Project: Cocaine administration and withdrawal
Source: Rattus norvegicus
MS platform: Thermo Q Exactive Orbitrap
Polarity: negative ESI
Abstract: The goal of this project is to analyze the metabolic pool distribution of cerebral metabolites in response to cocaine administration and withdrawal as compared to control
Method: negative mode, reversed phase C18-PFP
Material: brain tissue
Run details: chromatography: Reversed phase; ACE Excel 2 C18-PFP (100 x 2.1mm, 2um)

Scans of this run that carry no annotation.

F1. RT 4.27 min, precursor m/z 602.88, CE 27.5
       Product m/z Relative intensity
=====================================
            591.87                100
            584.31                  1

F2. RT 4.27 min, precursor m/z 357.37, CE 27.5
       Product m/z Relative intensity
=====================================
            339.21                100
            340.19                 20
            321.25                 19
            277.26                 13
            322.13                  4
            278.30                  2
            295.15                  2
            312.42                  2

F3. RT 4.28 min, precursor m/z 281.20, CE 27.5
       Product m/z Relative intensity
=====================================
            263.07                100

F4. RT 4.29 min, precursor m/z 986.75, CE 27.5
       Product m/z Relative intensity
=====================================
            971.81                100
            949.72                 60
            965.12                 49
            964.52                 31
            962.69                 20
            956.79                 19
            950.54                 19
            940.74                 17
            955.61                 10
            935.39                 10
            972.54                  9
            963.58                  7
            840.91                  6
            804.75                  6
            819.10                  6
            825.88                  6
            968.53                  6
            934.43                  6
            947.49                  5
            826.87                  5
            803.90                  5
            841.60                  4

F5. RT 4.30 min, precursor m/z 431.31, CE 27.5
       Product m/z Relative intensity
=====================================
            159.95                100
            304.16                 40
            161.04                 29
            388.16                 17
            412.06                 14
            288.31                 12
            391.16                 10
            387.01                  9
            422.36                  9
            386.10                  8
            355.01                  8
            244.03                  8
            413.58                  7
            368.55                  6
            412.88                  5
            311.32                  5
            341.21                  5
            410.23                  5
            309.33                  5
            400.30                  4
            162.05                  4
            289.07                  4

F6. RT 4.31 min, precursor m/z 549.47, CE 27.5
       Product m/z Relative intensity
=====================================
            463.41                100
            487.38                 70
            531.45                 51
            464.45                 25
            488.47                 21
            532.50                 15
            506.40                  4
            305.14                  3
            415.36                  3
            233.19                  2
            504.13                  2
            416.49                  1
            505.41                  1
            475.25                  1
            530.31                  1
            526.83                  1

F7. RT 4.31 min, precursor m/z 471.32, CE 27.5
       Product m/z Relative intensity
=====================================
            396.30                100
            453.31                 55
            427.34                 52
            352.31                 35
            409.33                 29
            397.39                 24
            356.40                 23
            454.37                 17
            428.30                 11
            410.37                 10
            357.42                 10
            414.42                  8
            339.18                  7
            378.26                  7
            426.22                  7
            452.14                  5
            353.38                  4
            321.19                  4
            334.25                  4
            435.31                  3
            379.80                  3
            391.27                  2

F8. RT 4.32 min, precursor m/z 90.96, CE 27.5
       Product m/z Relative intensity
=====================================
             90.97                100
             70.91                  6
             58.98                  6
             88.91                  5

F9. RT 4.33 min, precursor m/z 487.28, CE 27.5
       Product m/z Relative intensity
=====================================
            469.02                100
            442.99                 85
            468.28                 80
            456.34                 59
            470.03                 58
            361.35                 58
            457.63                 56
            442.28                 53
            464.36                 48
            383.28                 48
            444.57                 46
            471.86                 45
            371.08                 43
            413.24                 42
            345.25                 41
            478.36                 36
            359.06                 35
            423.98                 35
            265.15                 26
            329.32                 25
            353.46                 24
            321.28                 23

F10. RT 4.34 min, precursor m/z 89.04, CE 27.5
       Product m/z Relative intensity
=====================================
             88.92                100
             87.85                  4

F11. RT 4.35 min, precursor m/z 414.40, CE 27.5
       Product m/z Relative intensity
=====================================
            396.29                100
            352.22                 71
            339.37                 49
            397.31                 35
            370.33                 34
            321.31                 15
            353.35                 15
            340.23                 11
            357.29                  9
            277.30                  9
            371.38                  9
            369.68                  7
            378.24                  7
            355.07                  6
            334.34                  5
            395.31                  5
            295.25                  3
            338.36                  3
            278.28                  2
            322.42                  2
            335.35                  1
            254.15                  1

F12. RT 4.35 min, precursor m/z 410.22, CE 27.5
       Product m/z Relative intensity
=====================================
            281.18                100
            128.02                 52
            366.05                 24
            282.20                 13
            392.19                 11
            365.23                  9
            153.86                  7
            252.01                  7
            367.14                  6
            391.34                  6
            341.95                  5
            249.25                  5
            146.04                  5
            393.33                  4
            323.27                  3
            363.01                  3
            338.35                  2
            377.25                  2
            339.09                  2
            279.10                  2
            322.28                  2
            389.03                  2

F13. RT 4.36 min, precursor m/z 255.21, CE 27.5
       Product m/z Relative intensity
=====================================
            125.99                100
            237.18                 31
            255.28                 29
            211.12                 16
            193.07                 11
            192.23                 11
            126.99                  8
            238.11                  8
            235.93                  8
            212.16                  7
            195.34                  7
            153.02                  6
             98.03                  6
            210.11                  5
            227.23                  5
            185.06                  5
            127.99                  4
            116.02                  4
            222.02                  4
            224.07                  4
            183.89                  4
             96.97                  3

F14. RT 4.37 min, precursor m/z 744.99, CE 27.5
       Product m/z Relative intensity
=====================================
            735.26                100
            734.66                 38
            699.93                 14
            709.64                  9
            728.79                  8
            697.90                  5
            732.82                  5
            703.46                  4
            696.83                  3
            491.11                  3
            719.03                  3
            729.47                  3
            633.78                  2
            727.18                  2
            636.36                  2
            736.11                  2
            723.60                  2
            669.32                  2
            671.35                  2
            307.23                  2
            681.97                  2
            701.02                  2

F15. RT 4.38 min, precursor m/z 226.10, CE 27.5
       Product m/z Relative intensity
=====================================
            184.08                100
            182.05                  8
            185.15                  7
            183.13                  6
            166.99                  5
            153.16                  3
             82.98                  3
            180.93                  3
            125.08                  1

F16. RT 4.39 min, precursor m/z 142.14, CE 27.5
       Product m/z Relative intensity
=====================================
            142.10                100
            100.99                  3
            122.98                  3
             96.95                  1
             71.03                  1
            127.07                  1
            133.12                  1
             99.10                  1
             85.91                  1
            102.02                  1

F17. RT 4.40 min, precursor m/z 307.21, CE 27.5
       Product m/z Relative intensity
=====================================
            259.12                100
            261.19                 87
            260.29                 20
            262.27                 18
            279.12                  8
            289.16                  7
            262.99                  6
            233.09                  6
            257.13                  5
            245.10                  4
            239.28                  2
            280.18                  2
            231.03                  2
            290.27                  1
            205.14                  1
            234.06                  1
            207.18                  1
            288.14                  1

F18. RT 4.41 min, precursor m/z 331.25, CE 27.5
       Product m/z Relative intensity
=====================================
            287.21                100
            269.20                 68
            243.22                 33
            313.19                 31
            288.12                 21
            161.98                 20
            270.23                  8
            314.16                  8
            189.07                  7
            244.29                  6
            253.11                  4
            312.13                  3
            295.22                  2
            162.91                  2
            144.94                  2
            251.30                  2
            285.05                  2
            224.98                  2
            330.93                  2
            307.73                  1
            159.00                  1
            216.53                  1

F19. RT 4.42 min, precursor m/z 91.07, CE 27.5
       Product m/z Relative intensity
=====================================
             90.94                100
             70.98                  7
             58.95                  5
             88.95                  4

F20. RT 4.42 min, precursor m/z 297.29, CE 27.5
       Product m/z Relative intensity
=====================================
            235.22                100
            279.18                 47
            236.16                 16
            280.17                 10
            278.17                  8
            210.06                  3
            281.11                  2
            253.16                  2
            241.22                  2
            282.03                  1

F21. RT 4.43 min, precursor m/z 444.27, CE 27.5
       Product m/z Relative intensity
=====================================
            426.20                100
            146.03                 73
            315.22                 67
            127.93                 58
            400.31                 51
            427.26                 46
            271.11                 29
            401.35                 13
            314.21                 11
            316.22                  9
            399.12                  9
            352.14                  4
            224.99                  4
            405.26                  3
            338.29                  3
            304.19                  3
            253.24                  3
            272.16                  3
            354.42                  3
            128.98                  3
            386.27                  3
            184.12                  3

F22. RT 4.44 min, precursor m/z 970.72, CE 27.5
       Product m/z Relative intensity
=====================================
            953.14                100
            948.81                 35
            952.48                  7
            933.72                  7
            944.61                  7
            954.01                  2
            918.54                  2
            939.48                  2
            947.49                  2
            949.72                  2
            938.69                  2
            940.48                  2
            958.56                  1
            698.63                  1

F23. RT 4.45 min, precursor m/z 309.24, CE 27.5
       Product m/z Relative intensity
=====================================
            247.17                100
            291.19                 54
            248.21                 16
            292.24                 10
            265.11                  4
            198.02                  1

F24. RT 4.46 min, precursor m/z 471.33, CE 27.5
       Product m/z Relative intensity
=====================================
            453.31                100
            452.26                 89
            341.15                 64
            426.82                 60
            154.03                 54
            454.36                 51
            428.19                 43
            342.29                 31
            218.02                 25
            443.93                 23
            395.81                 23
            412.28                 22
            345.19                 22
            360.47                 16
            249.09                 15
            283.15                 14
            370.27                 14
            439.38                 14
            396.57                 14
            407.78                 13
            382.14                 13
            244.50                 13

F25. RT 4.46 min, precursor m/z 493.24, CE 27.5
       Product m/z Relative intensity
=====================================
            475.23                100
            476.33                 28
            373.26                 12
            474.47                 11
            449.28                 10
            448.11                  6
            493.05                  6
            363.18                  5
            374.53                  4
            407.81                  3
            450.04                  3
            282.85                  2
            281.05                  2
            419.28                  2
            355.27                  1
            431.36                  1
            432.61                  1
            384.02                  1
            478.47                  1
            321.13                  1
            424.32                  1
            413.59                  1

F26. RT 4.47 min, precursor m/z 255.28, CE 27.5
       Product m/z Relative intensity
=====================================
            211.09                100
            255.35                 34
            237.08                 29
            210.17                 25
            212.06                 25
            238.20                 17
            224.01                 10
            239.98                  9
            111.14                  7
            197.00                  5
            222.93                  5
            154.07                  5
            112.84                  5
            178.21                  4
            198.14                  4
            149.09                  4
            220.22                  4
            134.14                  4
            194.10                  4
            150.18                  3
            163.88                  3
            168.19                  3

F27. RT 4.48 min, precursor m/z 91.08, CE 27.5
       Product m/z Relative intensity
=====================================
             90.95                100
             70.94                  8
             58.96                  6
             88.93                  3

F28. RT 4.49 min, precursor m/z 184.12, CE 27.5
       Product m/z Relative intensity
=====================================
             89.05                100
            138.94                 78
            165.04                 40
            141.05                 28
            102.96                 15
            143.06                 13
            100.99                 12
            152.99                 12
            166.11                 11
             68.98                  9
            121.06                  8
            167.27                  8
            109.08                  6
             90.67                  6
             96.95                  6
            155.00                  5
            119.09                  5
            140.06                  5
            125.02                  4
             56.84                  4
            126.20                  4
             93.10                  4

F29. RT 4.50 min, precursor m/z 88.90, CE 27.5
       Product m/z Relative intensity
=====================================
             88.92                100

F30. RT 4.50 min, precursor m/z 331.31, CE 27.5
       Product m/z Relative intensity
=====================================
            313.32                100
            285.25                 61
            287.16                 39
            286.15                 28
            314.28                 27
            312.34                 13
            284.59                 11
            269.04                  9
            224.83                  8
            283.16                  8
            300.15                  6
            288.12                  6
            161.86                  6
            304.99                  6
            257.05                  5
            271.20                  5
            331.16                  4
            310.44                  4
            199.12                  4
            233.15                  4
            205.12                  4
            299.08                  4

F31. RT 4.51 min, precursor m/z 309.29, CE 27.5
       Product m/z Relative intensity
=====================================
            247.22                100
            291.13                 65
            248.25                 22
            292.23                 14
            265.12                 13
            198.07                  5
            266.10                  4
            177.06                  3
            153.49                  2
            139.02                  2
            263.94                  1
            293.31                  1
            289.58                  1
            200.11                  1
            232.79                  1
            281.17                  1
            235.21                  1

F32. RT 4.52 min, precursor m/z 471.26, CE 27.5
       Product m/z Relative intensity
=====================================
            453.25                100
            426.17                 24
            454.25                 23
            195.05                 15
            427.51                 14
            439.72                 11
            161.97                 10
            309.32                 10
            448.33                  9
            388.42                  7
            355.24                  7
            443.27                  5
            452.02                  5
            357.27                  4
            281.23                  4
            285.26                  4
            381.28                  4
            390.13                  4
            436.78                  4
            434.08                  4
            438.22                  3
            254.12                  3

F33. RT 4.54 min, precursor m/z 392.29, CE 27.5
       Product m/z Relative intensity
=====================================
            115.94                100
            373.37                 19
            375.34                 14
            347.14                 12
            374.33                 12
            348.09                  9
            350.11                  7
            349.13                  7
            227.29                  6
            301.30                  4
            330.06                  4
            333.02                  3
            318.23                  3
            355.19                  3
            363.31                  3
            176.01                  3
            376.11                  3
            278.15                  2
            350.95                  2
            360.08                  2
            303.22                  2
            153.03                  2

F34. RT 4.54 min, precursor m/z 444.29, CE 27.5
       Product m/z Relative intensity
=====================================
            426.16                100
            400.22                 90
            146.04                 54
            314.26                 34
            127.93                 27
            427.32                 27
            271.17                 26
            401.25                 16
            315.21                 15
            224.97                 14
            180.95                 13
            382.18                 10
            316.13                  6
            147.10                  5
            356.27                  4
            272.30                  4
            339.04                  4
            234.14                  3
            297.17                  3
            354.21                  3
            296.37                  2
            412.30                  2

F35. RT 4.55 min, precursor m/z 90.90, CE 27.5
       Product m/z Relative intensity
=====================================
             90.93                100
             58.86                  7
             88.97                  5
             70.96                  5

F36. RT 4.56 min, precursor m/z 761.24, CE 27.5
       Product m/z Relative intensity
=====================================
            743.80                100
            734.88                  2
            717.10                  2
            699.02                  2
            742.69                  1
            740.59                  1

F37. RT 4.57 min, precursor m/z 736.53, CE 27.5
       Product m/z Relative intensity
=====================================
            396.28                100
            453.45                 79
            378.22                 18
            454.45                 15
            397.25                 14
            623.50                 13
            566.44                 12
            718.26                 11
            694.48                  7
            567.32                  5
            717.15                  5
            691.88                  5
            695.62                  4
            719.46                  4
            243.02                  3
            605.11                  3
            704.73                  3
            379.24                  3
            624.59                  3
            509.10                  3
            493.48                  2
            282.29                  2

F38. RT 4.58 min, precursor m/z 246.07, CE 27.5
       Product m/z Relative intensity
=====================================
            218.00                100
            132.91                 26
            219.19                 12
            206.86                  8
            202.09                  6
            146.92                  5
            160.03                  3
            182.06                  3
            175.03                  2
            133.93                  2
            203.11                  2
            198.26                  1
            230.92                  1
            177.07                  1
            246.09                  1

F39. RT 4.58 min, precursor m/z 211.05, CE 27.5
       Product m/z Relative intensity
=====================================
            154.03                100
            167.01                 45
            148.02                  5
            193.02                  2
            192.05                  1

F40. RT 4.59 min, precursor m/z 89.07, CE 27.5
       Product m/z Relative intensity
=====================================
             88.93                100
             88.01                  5

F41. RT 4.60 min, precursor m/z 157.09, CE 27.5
       Product m/z Relative intensity
=====================================
            157.06                100
            113.00                  1
            139.09                  1

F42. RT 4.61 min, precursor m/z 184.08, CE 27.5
       Product m/z Relative intensity
=====================================
            138.92                100
             88.92                 87
            165.16                 46
            140.09                 34
            155.09                 30
            136.96                 21
            165.95                 19
            141.07                 17
            164.44                 16
            125.09                 14
            167.13                 11
             97.07                 11
            143.01                 10
             68.96                 10
            127.02                  8
            113.04                  7
            101.09                  7
            107.98                  6
            123.04                  6
             56.81                  5
            115.06                  4
            101.96                  3

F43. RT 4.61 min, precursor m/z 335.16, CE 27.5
       Product m/z Relative intensity
=====================================
            294.90                100
            275.30                 49
            317.24                 48
            187.02                 24
            291.12                 21
            257.29                 20
            272.97                 19
            290.23                 11
            295.97                  9
            316.20                  9
            205.15                  6
            306.02                  6
            153.13                  5
            100.92                  5
            215.09                  5
            217.05                  4
            255.37                  4
            307.05                  4
            292.05                  3
            289.34                  3
            240.98                  3
            273.93                  3

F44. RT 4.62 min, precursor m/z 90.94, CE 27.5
       Product m/z Relative intensity
=====================================
             90.93                100
             71.05                  7
             58.98                  4
             88.98                  2

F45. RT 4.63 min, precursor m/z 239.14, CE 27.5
       Product m/z Relative intensity
=====================================
            221.09                100
            129.02                 61
            195.11                 12
            222.20                  4
            155.06                  4
            177.12                  4
            137.00                  3
             82.94                  3
            111.07                  3
            222.98                  2
            112.92                  1
            196.16                  1

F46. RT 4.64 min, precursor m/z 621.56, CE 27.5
       Product m/z Relative intensity
=====================================
            535.49                100
            559.40                 60
            603.43                 49
            536.63                 23
            560.43                 19
            604.46                 12
            233.20                  2
            577.48                  1
            377.44                  1
            576.53                  1
            487.38                  1
            305.16                  1
            578.56                  1

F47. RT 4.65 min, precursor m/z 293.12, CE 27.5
       Product m/z Relative intensity
=====================================
            236.09                100
            221.11                 29
            237.10                  1

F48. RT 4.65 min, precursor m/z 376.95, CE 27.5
       Product m/z Relative intensity
=====================================
            314.98                100
            358.96                  8
            293.20                  3
            358.30                  1

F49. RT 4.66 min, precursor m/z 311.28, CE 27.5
       Product m/z Relative intensity
=====================================
            249.16                100
            293.20                 43
            250.15                 16
            294.22                  7
            267.17                  1

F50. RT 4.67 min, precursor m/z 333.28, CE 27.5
       Product m/z Relative intensity
=====================================
            287.25                100
            285.11                 56
            288.21                 16
            286.14                 10
            205.14                  8
            315.20                  5
            283.23                  5
            203.15                  5
            217.12                  4
            259.19                  3
            231.16                  2
            314.29                  2
            276.20                  2
            215.18                  1
            219.11                  1
            304.98                  1
            289.23                  1
            206.17                  1

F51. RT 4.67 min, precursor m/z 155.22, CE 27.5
       Product m/z Relative intensity
=====================================
            155.01                100
            136.93                  9
            110.70                  8
            126.97                  7
            145.99                  3
            124.95                  3
            127.92                  1
            141.05                  1
             99.06                  1
            136.05                  1
            112.07                  1
            113.01                  1
             85.00                  1

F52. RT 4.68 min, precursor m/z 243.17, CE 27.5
       Product m/z Relative intensity
=====================================
            125.04                100
            169.09                 24
            187.04                  1

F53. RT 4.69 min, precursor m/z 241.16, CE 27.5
       Product m/z Relative intensity
=====================================
            169.09                100
            223.11                 90
            224.07                 51
            195.23                 38
            222.09                 36
            225.14                 34
            197.03                 32
            171.10                 29
            181.18                 23
            241.31                 22
            221.25                 17
            198.06                 15
            196.33                 12
            170.17                 11
            177.06                 11
            220.18                  9
            184.16                  7
            202.90                  7
            155.86                  7
            210.86                  7
            206.31                  6
            165.23                  5

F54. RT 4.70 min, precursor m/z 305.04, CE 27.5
       Product m/z Relative intensity
=====================================
            277.09                100
            278.09                 17
            260.98                  4
            249.06                  4
            263.14                  3
            250.08                  3
            251.13                  3
            305.13                  2

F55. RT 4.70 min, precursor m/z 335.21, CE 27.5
       Product m/z Relative intensity
=====================================
            273.22                100
            317.18                 73
            291.26                 20
            274.32                 17
            295.04                 14
            318.18                 13
            299.19                  7
            271.19                  6
            292.30                  4
            288.26                  2
            239.17                  1
            163.21                  1
            315.10                  1

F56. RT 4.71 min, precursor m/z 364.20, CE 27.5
       Product m/z Relative intensity
=====================================
            246.11                100
            320.21                 93
            290.12                 12
            247.11                 11
            321.31                  8
            318.96                  5
            264.15                  3
            291.20                  2
            347.17                  1
            346.13                  1

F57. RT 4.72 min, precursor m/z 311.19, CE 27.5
       Product m/z Relative intensity
=====================================
            249.16                100
            293.27                 53
            250.27                 18
            294.27                  9
            292.30                  5
            267.30                  4
            268.20                  4
            171.01                  2
            266.21                  2
            291.31                  1
            253.25                  1

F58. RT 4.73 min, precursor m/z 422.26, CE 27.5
       Product m/z Relative intensity
=====================================
            316.09                100
            256.11                 50
            123.89                 39
            232.07                 22
            203.00                 19
            317.23                 13
            257.10                  7
            406.07                  7
            150.85                  6
            378.22                  6
            403.13                  5
            407.24                  5
            405.03                  5
            404.09                  4
            314.31                  4
            392.10                  4
            377.10                  4
            380.94                  3
            228.92                  3
            394.26                  2
            364.33                  2
            233.12                  2

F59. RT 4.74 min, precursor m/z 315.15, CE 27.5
       Product m/z Relative intensity
=====================================
            271.23                100
            253.20                 29
            272.34                 14
            270.14                  7
            254.15                  5
            297.26                  5
            187.17                  4
            237.12                  3
            274.90                  3
            118.98                  2
            185.18                  2
            255.15                  2
            274.04                  2
            203.04                  2
            175.17                  2
            137.11                  2
            130.86                  1
            147.02                  1
            227.11                  1
            216.05                  1

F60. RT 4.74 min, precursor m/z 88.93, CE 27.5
       Product m/z Relative intensity
=====================================
             88.95                100
